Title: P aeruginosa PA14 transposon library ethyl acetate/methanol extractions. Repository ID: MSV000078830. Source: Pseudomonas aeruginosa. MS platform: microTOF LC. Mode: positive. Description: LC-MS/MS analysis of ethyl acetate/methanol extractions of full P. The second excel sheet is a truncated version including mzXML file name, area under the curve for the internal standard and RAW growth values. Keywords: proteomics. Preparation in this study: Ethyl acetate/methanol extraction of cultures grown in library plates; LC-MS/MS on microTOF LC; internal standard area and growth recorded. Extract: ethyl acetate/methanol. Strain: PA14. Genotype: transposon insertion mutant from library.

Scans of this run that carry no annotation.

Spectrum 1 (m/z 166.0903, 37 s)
mz = [77.0398,91.0547,93.0722,95.0515,103.0555,104.0583,105.0468,118.0687,120.0826,121.0846]
I = [14,13,5,5,100,10,5,4,59,4]

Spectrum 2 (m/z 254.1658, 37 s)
mz = [98.0631,122.1005,125.0737,167.1158,168.1160,179.1295,194.1252,195.1129,196.1187,254.1638]
I = [19,11,10,28,5,6,14,100,16,11]

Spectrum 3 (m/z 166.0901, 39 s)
mz = [77.0398,91.0548,93.0698,95.0504,103.0553,104.0592,105.0460,119.0743,120.0828,121.0857]
I = [18,11,5,7,100,7,12,5,77,7]

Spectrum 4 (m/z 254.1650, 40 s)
mz = [96.0855,126.0696,153.0618,167.1196,171.0345,179.1301,194.1240,195.1136,196.1164,197.1161]
I = [6,6,9,16,6,7,8,100,27,10]

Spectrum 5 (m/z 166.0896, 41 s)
mz = [77.0394,79.0555,91.0545,93.0671,103.0554,104.0583,105.0458,118.0653,120.0831,121.0870]
I = [10,9,15,5,100,8,16,5,54,8]

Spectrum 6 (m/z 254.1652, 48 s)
mz = [98.0617,100.0743,125.0757,154.0760,167.1171,193.0918,194.1295,195.1128,196.1204,204.0027]
I = [23,6,13,7,24,7,14,100,14,6]

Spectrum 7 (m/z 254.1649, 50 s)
mz = [82.0687,98.0633,125.0695,153.0875,166.1352,167.1179,169.0229,194.1294,195.1129,246.1245]
I = [8,12,17,9,6,30,8,7,100,7]

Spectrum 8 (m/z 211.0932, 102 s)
mz = [98.0635,111.0657,116.0506,153.0617,168.0699,182.0891,183.0887,196.0614,197.0648,207.0732]
I = [12,11,9,10,100,10,32,20,18,10]

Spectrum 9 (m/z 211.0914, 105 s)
mz = [110.0739,154.0728,156.0809,167.0734,168.0668,169.0719,178.0570,183.0899,196.0617,197.0724]
I = [8,16,6,8,100,20,8,59,59,11]

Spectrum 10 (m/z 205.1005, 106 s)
mz = [91.0559,115.0539,117.0614,118.0665,119.0698,142.0652,143.0730,144.0787,146.0618,170.0594]
I = [15,20,26,61,13,23,67,22,100,27]

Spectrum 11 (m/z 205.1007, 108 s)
mz = [115.0549,117.0628,118.0659,130.0661,132.0838,142.0663,143.0737,144.0815,146.0588,147.0643]
I = [24,19,100,16,12,18,78,30,52,12]

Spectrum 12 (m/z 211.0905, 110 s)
mz = [83.0590,162.1017,168.0681,169.0725,182.0837,183.0924,184.0945,196.0639,197.0663,211.0870]
I = [5,7,100,22,6,63,13,62,15,87]

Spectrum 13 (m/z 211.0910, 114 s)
mz = [155.0711,168.0686,169.0722,181.0732,182.0808,183.0912,184.0963,193.0798,196.0646,197.0678]
I = [3,100,17,5,7,51,15,2,66,7]

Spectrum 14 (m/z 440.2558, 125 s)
mz = [167.0823,181.0985,183.1462,184.1106,195.0723,196.0599,211.1431,212.1041,229.1511,327.1638]
I = [19,21,35,25,32,22,29,100,24,24]

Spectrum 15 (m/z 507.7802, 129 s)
mz = [110.0703,181.0970,191.0790,208.1081,217.1214,266.1240,314.1737,363.1828,473.2276,474.2141]
I = [17,19,22,15,100,32,64,31,24,28]

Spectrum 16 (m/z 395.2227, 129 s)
mz = [84.0846,110.0714,155.0909,183.1512,191.0869,217.1202,228.1086,249.0995,266.1243,328.1413]
I = [14,37,46,22,16,22,13,50,100,17]

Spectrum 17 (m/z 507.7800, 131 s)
mz = [110.0718,155.0932,191.0796,217.1180,266.1281,314.1722,328.1772,346.1519,363.1791,474.2114]
I = [20,25,22,100,25,45,25,21,40,27]

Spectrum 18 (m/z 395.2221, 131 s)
mz = [110.0731,155.0965,199.1049,217.1208,248.1176,249.0996,266.1237,345.1710,347.1549,364.1798]
I = [73,40,16,59,27,24,100,14,14,15]

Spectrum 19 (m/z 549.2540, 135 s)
mz = [147.0765,183.1510,197.1284,211.1442,227.1049,229.1494,233.1344,241.0805,244.1314,245.1400]
I = [18,12,7,29,7,9,6,8,100,6]

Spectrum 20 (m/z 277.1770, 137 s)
mz = [70.0660,84.0467,86.0991,130.0476,147.0785,169.1350,183.1495,211.1442,227.1031,244.1275]
I = [90,23,32,28,40,75,100,67,29,36]

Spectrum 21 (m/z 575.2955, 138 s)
mz = [70.0661,213.1215,216.0960,217.1336,226.1176,244.1337,245.1327,331.1621,428.2138,429.2159]
I = [21,16,17,77,41,16,52,38,100,18]

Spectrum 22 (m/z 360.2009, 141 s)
mz = [70.0661,86.0971,104.0547,120.0821,181.0994,183.1516,217.1327,229.1554,230.1594,263.1421]
I = [18,3,9,5,7,6,6,100,12,4]

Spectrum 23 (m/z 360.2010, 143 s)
mz = [70.0647,98.0632,104.0542,153.1027,181.0994,183.1436,211.1442,229.1548,230.1591,339.3487]
I = [14,3,14,3,3,5,3,100,8,2]

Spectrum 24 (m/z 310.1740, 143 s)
mz = [84.0823,104.0522,120.0836,130.0868,147.1118,155.0867,209.1288,217.1344,244.1673,300.1676]
I = [13,16,32,12,28,11,19,47,100,18]

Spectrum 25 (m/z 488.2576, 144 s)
mz = [70.0682,120.0842,147.0736,217.1358,218.1368,233.1280,244.1300,245.1295,261.1253,341.1837]
I = [13,19,16,49,11,10,100,31,13,92]

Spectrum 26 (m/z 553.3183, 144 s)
mz = [70.0660,183.1505,211.1412,212.1056,229.1560,230.1141,244.1287,245.1087,267.1332,325.1856]
I = [32,21,16,34,81,100,22,32,20,23]

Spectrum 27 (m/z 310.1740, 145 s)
mz = [70.0660,84.0830,104.0534,120.0822,130.0881,147.1146,217.1315,226.1590,244.1664,300.1736]
I = [66,15,12,26,13,45,42,16,100,16]

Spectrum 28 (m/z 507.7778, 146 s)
mz = [181.0994,213.1343,217.1196,237.1190,264.1316,266.1275,272.1364,314.1721,345.1698,363.1800]
I = [62,34,100,43,22,23,22,61,23,22]

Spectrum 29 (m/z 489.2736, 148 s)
mz = [70.0673,136.0766,183.1510,211.1449,233.1299,244.1295,245.1297,261.1238,263.1386,279.1367]
I = [13,27,33,48,100,10,28,30,12,26]

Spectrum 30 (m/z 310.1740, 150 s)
mz = [70.0658,84.0828,104.0534,120.0826,130.0860,147.1143,217.1311,244.1659,245.1673,300.1730]
I = [42,22,23,53,26,36,35,100,23,19]

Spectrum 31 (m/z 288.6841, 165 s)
mz = [71.0727,110.0733,111.0830,116.0743,138.0663,151.1202,178.1369,179.1301,223.1601,251.1425]
I = [10,100,13,10,10,9,55,13,81,29]

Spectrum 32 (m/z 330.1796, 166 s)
mz = [84.0494,102.0542,120.0820,154.0849,169.0980,217.1349,227.1057,229.1203,270.1648,298.1579]
I = [16,16,28,19,58,100,16,18,29,20]

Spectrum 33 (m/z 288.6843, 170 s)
mz = [70.0649,95.0590,110.0726,111.0715,116.0730,178.1345,223.1550,224.1619,233.1394,251.1503]
I = [10,12,100,9,25,64,46,10,9,7]

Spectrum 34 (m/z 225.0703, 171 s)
mz = [152.0533,153.0503,179.0614,180.0670,181.0769,197.0714,207.0597,208.0577,209.0614,225.0726]
I = [8,6,100,11,6,4,33,7,6,4]

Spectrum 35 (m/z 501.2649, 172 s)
mz = [136.0777,155.0807,183.1497,204.1421,213.0891,217.1333,230.1135,252.1354,261.1266,337.2231]
I = [18,44,30,26,29,17,100,17,35,41]

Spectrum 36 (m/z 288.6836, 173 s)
mz = [110.0731,111.0773,116.0732,178.1330,179.1390,183.1466,206.1300,223.1558,251.1559,252.1515]
I = [100,12,15,66,13,10,12,57,19,12]

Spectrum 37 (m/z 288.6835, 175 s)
mz = [70.0654,95.0619,110.0728,116.0752,117.0712,167.1558,178.1326,179.1331,223.1544,251.1489]
I = [13,12,100,15,9,9,67,11,51,29]

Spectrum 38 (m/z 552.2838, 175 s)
mz = [136.0718,183.1500,211.1450,229.1532,326.2044,342.1371,394.2048,439.1900,440.1997,552.2785]
I = [16,15,47,44,22,40,14,70,29,100]

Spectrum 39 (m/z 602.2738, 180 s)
mz = [167.0863,217.1348,229.1586,243.0743,245.1303,257.1052,340.1323,346.1219,360.1911,360.4444]
I = [9,100,8,9,33,8,27,8,11,7]

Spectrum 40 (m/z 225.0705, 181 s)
mz = [128.0524,152.0517,153.0511,171.0531,179.0605,180.0657,181.0731,197.0706,207.0556,208.0619]
I = [5,12,9,6,100,18,9,14,37,16]

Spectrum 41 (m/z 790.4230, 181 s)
mz = [70.0662,229.1569,233.1311,261.1242,286.1768,383.2287,384.2342,408.1969,530.2967,790.4208]
I = [14,95,30,38,32,100,30,13,17,22]

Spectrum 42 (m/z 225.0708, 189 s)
mz = [120.0463,129.0425,152.0511,153.0448,178.0345,179.0601,180.0639,181.0776,207.0555,208.0587]
I = [3,3,7,8,4,100,10,4,46,8]

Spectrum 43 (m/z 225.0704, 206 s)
mz = [128.0491,152.0501,153.0469,170.0600,171.0571,179.0616,180.0629,197.0725,207.0566,208.0596]
I = [1,7,5,2,2,100,11,1,33,6]

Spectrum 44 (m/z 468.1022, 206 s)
mz = [207.0572,219.0204,225.0959,225.1628,242.1118,244.1606,247.0488,253.0485,284.6960,412.2758]
I = [17,8,6,6,6,7,100,20,7,6]

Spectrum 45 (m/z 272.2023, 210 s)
mz = [159.0654,160.0759,172.0717,173.0792,184.0748,185.0840,188.0673,213.1236,270.1861,272.2009]
I = [37,12,9,7,37,16,9,9,32,100]

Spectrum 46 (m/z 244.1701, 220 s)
mz = [146.0585,154.0724,158.0611,159.0688,172.0790,175.0585,184.0768,185.0767,242.1548,244.1706]
I = [8,6,5,33,14,6,12,6,14,100]

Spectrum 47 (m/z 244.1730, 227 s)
mz = [146.0594,159.0682,160.0727,172.0756,173.0815,184.0778,186.0911,198.0834,242.1537,244.1699]
I = [4,46,9,12,5,12,4,3,8,100]

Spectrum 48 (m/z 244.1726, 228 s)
mz = [147.0654,159.0691,160.0701,172.0779,173.0761,184.0745,185.0804,186.0611,242.1498,244.1708]
I = [8,40,5,28,6,12,5,7,13,100]

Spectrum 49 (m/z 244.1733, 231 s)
mz = [159.0693,160.0749,172.0788,173.0807,175.0607,184.0799,185.0907,186.0896,242.1530,244.1701]
I = [38,8,8,5,4,7,4,5,15,100]

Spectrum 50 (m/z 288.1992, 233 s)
mz = [146.0602,159.0714,175.0647,183.0643,184.0772,186.0877,198.0912,270.1871,286.1799,288.1988]
I = [19,24,34,19,17,13,16,32,31,100]

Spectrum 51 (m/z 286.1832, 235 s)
mz = [91.0550,116.0504,159.0670,160.0792,162.0564,173.0845,175.0646,184.0732,185.0785,187.0632]
I = [34,33,100,60,33,33,88,51,58,50]

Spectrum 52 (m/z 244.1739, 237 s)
mz = [130.0663,158.0630,159.0686,160.0725,172.0773,173.0824,184.0746,185.0851,242.1532,244.1705]
I = [4,4,51,7,20,4,8,4,6,100]

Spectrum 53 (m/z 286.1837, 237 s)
mz = [159.0677,172.0722,175.0616,184.0738,186.0498,188.0680,189.0833,198.0954,216.1029,286.1816]
I = [72,34,100,40,49,32,26,75,28,79]

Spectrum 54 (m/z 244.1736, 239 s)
mz = [120.0449,130.0685,145.0477,158.0609,159.0695,160.0700,172.0779,173.0851,186.0515,244.1716]
I = [2,3,1,4,46,5,18,6,4,100]

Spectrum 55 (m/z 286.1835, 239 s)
mz = [159.0692,160.0765,172.0801,175.0653,184.0765,186.0589,198.0881,212.1141,254.1871,286.1832]
I = [39,16,20,33,28,22,11,16,11,100]

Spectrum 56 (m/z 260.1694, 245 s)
mz = [146.0598,147.0692,159.0690,162.0537,172.0757,175.0631,176.0665,186.0842,188.0718,260.1660]
I = [5,8,12,4,4,38,7,5,8,100]

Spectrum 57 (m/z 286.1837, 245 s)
mz = [159.0676,162.0539,175.0608,184.0741,185.0833,186.0558,188.0716,198.0895,200.0773,286.1794]
I = [28,21,48,30,17,28,17,37,21,100]

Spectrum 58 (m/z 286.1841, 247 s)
mz = [159.0667,162.0552,175.0634,183.0710,184.0762,185.0816,186.0605,188.0741,198.0886,226.1278]
I = [100,36,52,20,93,20,49,20,54,30]

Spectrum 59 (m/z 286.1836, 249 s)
mz = [158.0637,159.0687,172.0797,175.0619,184.0755,185.0806,186.0578,198.0887,270.1879,286.1797]
I = [28,55,39,73,42,32,33,37,34,100]

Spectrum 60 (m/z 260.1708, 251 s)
mz = [146.0614,147.0691,148.0713,162.0551,174.0562,175.0650,176.0676,188.0721,189.0766,260.1678]
I = [6,8,1,1,1,47,5,7,2,100]

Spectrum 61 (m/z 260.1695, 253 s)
mz = [146.0610,147.0694,174.0530,175.0638,176.0677,186.0556,188.0716,189.0766,258.1805,260.1668]
I = [8,9,1,46,5,2,8,2,2,100]

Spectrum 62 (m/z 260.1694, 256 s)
mz = [146.0595,147.0689,159.0687,172.0773,175.0631,176.0663,186.0574,188.0699,189.0793,258.1801]
I = [20,30,13,7,100,10,15,22,7,25]

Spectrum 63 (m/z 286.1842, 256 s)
mz = [158.0603,159.0677,160.0737,172.0777,175.0646,183.0676,184.0762,198.0907,199.1008,286.1814]
I = [24,36,13,27,44,15,58,39,12,100]

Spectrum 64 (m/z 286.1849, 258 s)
mz = [158.0584,159.0672,172.0754,175.0610,183.0703,184.0764,185.0805,186.0621,198.0915,286.1811]
I = [11,40,17,21,14,43,12,15,57,100]

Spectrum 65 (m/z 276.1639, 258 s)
mz = [146.0595,159.0687,172.0736,175.0638,176.0681,188.0726,202.0854,273.2041,274.1819,276.1619]
I = [9,13,7,88,12,14,12,8,100,21]

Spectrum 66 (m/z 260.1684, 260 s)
mz = [146.0598,147.0674,175.0636,176.0663,186.0571,187.0606,188.0690,201.0787,258.1506,260.1663]
I = [11,12,46,9,36,8,13,4,24,100]

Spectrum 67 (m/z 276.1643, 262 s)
mz = [146.0603,147.0690,159.0681,160.0707,175.0641,176.0663,188.0714,273.2023,274.1831,276.1658]
I = [12,8,18,8,44,15,17,19,100,13]

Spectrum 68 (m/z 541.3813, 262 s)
mz = [185.0818,219.0833,270.1855,271.1894,272.2030,273.2078,274.2142,285.1692,289.2089,369.2887]
I = [5,2,100,17,69,7,5,2,2,3]

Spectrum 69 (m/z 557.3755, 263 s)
mz = [270.1875,271.1814,272.2037,273.2099,284.2047,286.1825,287.1767,288.1976,437.1781,523.6207]
I = [49,8,60,10,11,100,12,14,10,8]

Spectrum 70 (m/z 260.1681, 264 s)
mz = [146.0603,147.0644,148.0721,162.0530,175.0638,176.0683,186.0568,188.0714,258.1508,260.1654]
I = [4,17,8,4,50,14,20,14,11,100]

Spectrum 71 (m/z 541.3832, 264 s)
mz = [185.0766,239.7469,258.1472,270.1867,271.1898,272.2016,273.2093,286.1783,434.5164,475.0944]
I = [4,4,3,91,19,100,9,4,3,4]

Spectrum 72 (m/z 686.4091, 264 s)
mz = [90.9760,178.0227,270.1873,271.1887,272.1977,288.2014,307.1577,309.1717,371.1524,595.2677]
I = [8,5,100,40,94,6,6,8,6,6]

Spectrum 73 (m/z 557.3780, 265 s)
mz = [185.0852,254.0367,270.1820,271.1893,272.2017,273.2058,284.2046,286.1804,288.1958,338.2228]
I = [8,8,100,40,99,30,12,69,44,8]

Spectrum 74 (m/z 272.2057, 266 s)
mz = [159.0689,160.0735,168.0804,172.0762,173.0815,184.0772,185.0833,186.0897,270.1859,272.2025]
I = [41,8,5,31,6,43,20,7,53,100]

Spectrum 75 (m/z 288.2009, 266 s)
mz = [158.0602,159.0680,162.0550,172.0757,175.0634,184.0750,186.0883,198.0913,286.1802,288.1969]
I = [11,44,12,16,16,16,16,15,49,100]

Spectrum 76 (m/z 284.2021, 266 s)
mz = [158.0622,159.0683,175.0637,183.0658,184.0763,185.0838,186.0620,198.0898,212.1085,284.1990]
I = [29,42,23,29,67,23,27,100,23,23]

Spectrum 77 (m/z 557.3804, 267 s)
mz = [187.1685,270.1854,271.1860,272.2033,273.1971,274.1797,286.1816,287.1862,288.1961,289.1967]
I = [7,100,34,69,11,6,75,22,50,10]

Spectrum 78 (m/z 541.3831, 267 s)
mz = [146.0238,186.0888,209.0956,270.1836,271.1884,272.2024,273.2051,274.1929,286.1772,396.6754]
I = [3,3,3,100,18,71,8,3,6,3]

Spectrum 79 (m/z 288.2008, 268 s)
mz = [158.0603,159.0688,162.0543,172.0772,175.0625,184.0753,186.0859,198.0901,286.1805,288.1968]
I = [13,36,14,17,15,20,13,21,43,100]

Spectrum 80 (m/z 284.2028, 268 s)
mz = [158.0615,159.0686,162.0546,172.0767,183.0690,184.0761,185.0824,186.0592,198.0922,284.2022]
I = [24,37,19,43,23,73,27,20,100,31]

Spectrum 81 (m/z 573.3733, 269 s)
mz = [159.0677,160.0791,270.1837,273.2019,286.1805,287.1827,288.1952,289.1976,298.2131,302.1733]
I = [11,9,10,9,100,41,92,10,19,8]

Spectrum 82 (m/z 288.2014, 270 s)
mz = [158.0608,159.0681,160.0732,162.0553,172.0757,175.0635,184.0754,186.0830,198.0901,286.1799]
I = [25,77,17,26,28,39,38,30,39,100]

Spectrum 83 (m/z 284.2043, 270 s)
mz = [158.0593,159.0685,172.0750,183.0675,184.0756,185.0847,186.0570,188.0721,198.0899,284.2007]
I = [26,50,35,36,63,21,27,19,100,43]

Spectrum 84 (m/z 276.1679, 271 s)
mz = [146.0587,160.0759,172.0789,173.0791,175.0628,176.0659,188.0714,202.0851,273.2043,274.1855]
I = [7,8,6,9,53,10,13,9,44,100]

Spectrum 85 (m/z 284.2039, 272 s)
mz = [159.0691,160.0729,175.0632,183.0653,184.0760,185.0815,186.0558,198.0907,212.1022,284.2027]
I = [57,17,16,18,39,15,26,47,16,100]

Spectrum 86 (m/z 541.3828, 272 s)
mz = [184.0776,185.0861,187.0992,270.1880,271.1900,272.2028,273.2044,350.3571]
I = [2,3,1,100,22,89,14,1]

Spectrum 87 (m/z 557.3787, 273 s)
mz = [172.0758,270.1861,271.1888,272.2010,273.2004,284.2079,285.2032,286.1794,288.1969,289.1984]
I = [8,93,10,100,8,13,10,23,38,7]

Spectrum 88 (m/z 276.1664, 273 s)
mz = [159.0688,160.0718,161.0722,172.0778,173.0801,174.0799,175.0637,188.0728,273.2047,274.2013]
I = [15,21,18,13,16,10,14,6,100,75]

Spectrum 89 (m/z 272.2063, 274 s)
mz = [159.0702,160.0741,168.0795,172.0769,173.0816,184.0771,185.0833,186.0894,270.1873,272.2029]
I = [33,4,1,22,4,15,8,5,15,100]

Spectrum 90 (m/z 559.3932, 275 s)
mz = [270.1905,271.1897,272.2018,273.2054,274.2031,288.1964,289.2036,290.1992,299.2231,389.1841]
I = [12,8,100,17,4,40,9,3,3,3]

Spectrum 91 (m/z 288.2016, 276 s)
mz = [147.0675,159.0681,160.0706,162.0552,172.0770,175.0634,186.0874,188.0722,286.1833,288.1981]
I = [3,24,4,7,8,16,8,5,8,100]

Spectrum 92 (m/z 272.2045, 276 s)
mz = [146.0599,159.0680,160.0740,172.0755,175.0639,184.0763,185.0829,186.0716,270.1862,272.2012]
I = [2,25,5,13,3,18,5,2,18,100]

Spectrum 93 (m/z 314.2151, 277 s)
mz = [159.0679,160.0738,162.0514,172.0777,175.0629,184.0753,198.0836,207.0330,225.0413,314.2110]
I = [70,21,20,44,31,30,19,20,33,100]

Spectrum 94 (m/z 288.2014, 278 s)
mz = [147.0691,158.0608,159.0682,162.0555,172.0764,175.0639,186.0848,188.0727,286.1813,288.1975]
I = [3,4,21,6,8,20,8,6,6,100]

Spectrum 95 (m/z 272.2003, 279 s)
mz = [156.0806,159.0699,172.0767,173.0836,175.0636,184.0770,185.0815,186.0589,270.1884,272.1978]
I = [4,36,26,9,7,27,29,18,34,100]

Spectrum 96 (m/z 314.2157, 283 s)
mz = [158.0603,159.0685,160.0760,172.0764,175.0611,184.0756,186.0891,188.0711,296.2020,314.2124]
I = [17,67,13,39,18,26,17,12,12,100]

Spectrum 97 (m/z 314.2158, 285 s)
mz = [158.0632,159.0691,172.0771,174.0580,175.0641,184.0770,185.0805,188.0716,198.0923,314.2123]
I = [23,41,44,12,23,37,16,12,13,100]

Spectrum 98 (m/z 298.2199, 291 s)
mz = [159.0696,160.0743,172.0754,173.0849,183.0673,184.0762,185.0903,196.0686,210.0887,296.2026]
I = [87,69,100,49,61,86,25,29,71,90]

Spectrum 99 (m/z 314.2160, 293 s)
mz = [146.0588,158.0596,159.0697,172.0759,175.0627,184.0754,188.0714,198.0935,202.0871,314.2122]
I = [9,7,28,25,21,12,11,7,7,100]

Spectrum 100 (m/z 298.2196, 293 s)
mz = [158.0619,159.0687,160.0736,168.0866,172.0741,184.0750,185.0824,186.0915,296.2020,298.2175]
I = [5,37,7,7,29,14,15,8,11,100]

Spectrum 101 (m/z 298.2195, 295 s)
mz = [159.0684,160.0741,172.0742,184.0764,185.0838,186.0870,198.0902,210.0958,296.2007,298.2166]
I = [35,6,20,27,13,8,9,6,5,100]

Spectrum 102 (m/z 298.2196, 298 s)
mz = [159.0686,168.0820,172.0758,173.0829,184.0757,185.0833,186.0937,197.0825,296.2005,298.2171]
I = [36,5,23,5,32,28,8,5,15,100]

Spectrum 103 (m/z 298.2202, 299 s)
mz = [159.0690,160.0751,168.0806,172.0770,184.0761,185.0844,186.0898,198.0917,296.2021,298.2166]
I = [31,5,9,24,44,20,6,7,6,100]

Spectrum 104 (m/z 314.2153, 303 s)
mz = [146.0590,159.0682,172.0760,175.0630,184.0763,186.0889,188.0715,198.0942,312.2315,314.2119]
I = [12,47,21,36,17,14,16,10,44,100]

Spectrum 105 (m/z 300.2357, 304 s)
mz = [158.0618,159.0685,172.0755,173.0833,184.0767,185.0807,186.0902,198.0917,298.2170,300.2330]
I = [5,31,16,3,20,18,7,3,56,100]

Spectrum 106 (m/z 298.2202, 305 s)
mz = [130.0638,159.0686,160.0739,168.0796,172.0754,184.0756,185.0845,186.0888,198.0952,298.2179]
I = [2,29,3,6,26,54,21,10,3,100]

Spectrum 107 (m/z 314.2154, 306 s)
mz = [159.0688,172.0785,174.0548,175.0648,184.0763,186.0823,188.0733,198.0905,312.2307,314.2140]
I = [40,12,12,25,25,9,31,12,26,100]

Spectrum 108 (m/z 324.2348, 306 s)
mz = [159.0683,172.0752,184.0722,186.0850,190.0336,196.0793,198.0946,199.0955,268.1660,324.2323]
I = [13,35,24,8,12,7,13,7,7,100]

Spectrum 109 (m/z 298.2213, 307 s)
mz = [159.0683,160.0746,168.0784,172.0762,173.0805,184.0761,185.0831,186.0885,198.0899,298.2174]
I = [25,2,5,16,4,43,20,7,4,100]

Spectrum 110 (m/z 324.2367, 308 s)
mz = [159.0686,172.0775,173.0815,183.0732,184.0757,185.0811,186.0959,198.0877,199.0888,210.0854]
I = [100,68,46,29,36,38,38,49,28,26]

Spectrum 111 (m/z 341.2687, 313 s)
mz = [156.0812,159.0719,160.0717,163.0532,172.0784,214.0844,228.1283,240.2376,242.1124,252.1416]
I = [37,100,33,34,40,58,35,48,35,58]

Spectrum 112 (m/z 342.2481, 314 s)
mz = [135.1143,159.0670,160.0760,172.0749,175.0588,186.0523,198.0941,254.1487,324.2358,340.2245]
I = [19,100,47,62,34,23,30,19,28,48]

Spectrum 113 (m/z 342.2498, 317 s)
mz = [159.0658,172.0755,175.0587,184.0772,188.0701,196.0614,211.1048,226.1199,244.1289,340.2339]
I = [69,27,38,100,56,31,27,27,49,81]

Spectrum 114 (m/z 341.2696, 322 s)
mz = [158.0582,159.0666,160.0759,172.0742,175.0632,184.0715,186.0581,188.0674,240.1315,324.2332]
I = [22,100,26,48,22,23,27,34,23,25]

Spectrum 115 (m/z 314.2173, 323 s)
mz = [159.0700,175.0591,176.0695,184.0730,186.0547,187.0723,188.0696,202.0827,290.2061,312.2328]
I = [19,100,22,23,50,24,21,22,20,42]

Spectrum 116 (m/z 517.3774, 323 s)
mz = [109.1127,111.0788,135.1189,149.1284,153.1324,167.1469,171.1377,210.9889,341.1236,401.1302]
I = [40,46,83,51,87,100,44,40,56,60]

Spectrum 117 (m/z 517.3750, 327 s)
mz = [112.1160,125.0911,139.0544,149.1263,153.1243,167.1445,171.1376,290.1527,514.2847,517.3698]
I = [3,4,3,4,12,4,5,3,4,100]

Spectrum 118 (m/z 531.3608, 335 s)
mz = [81.0719,135.1176,137.1336,138.1390,153.1279,155.1387,161.1313,171.1388,179.1438,180.1468]
I = [15,33,36,13,100,11,36,27,43,12]
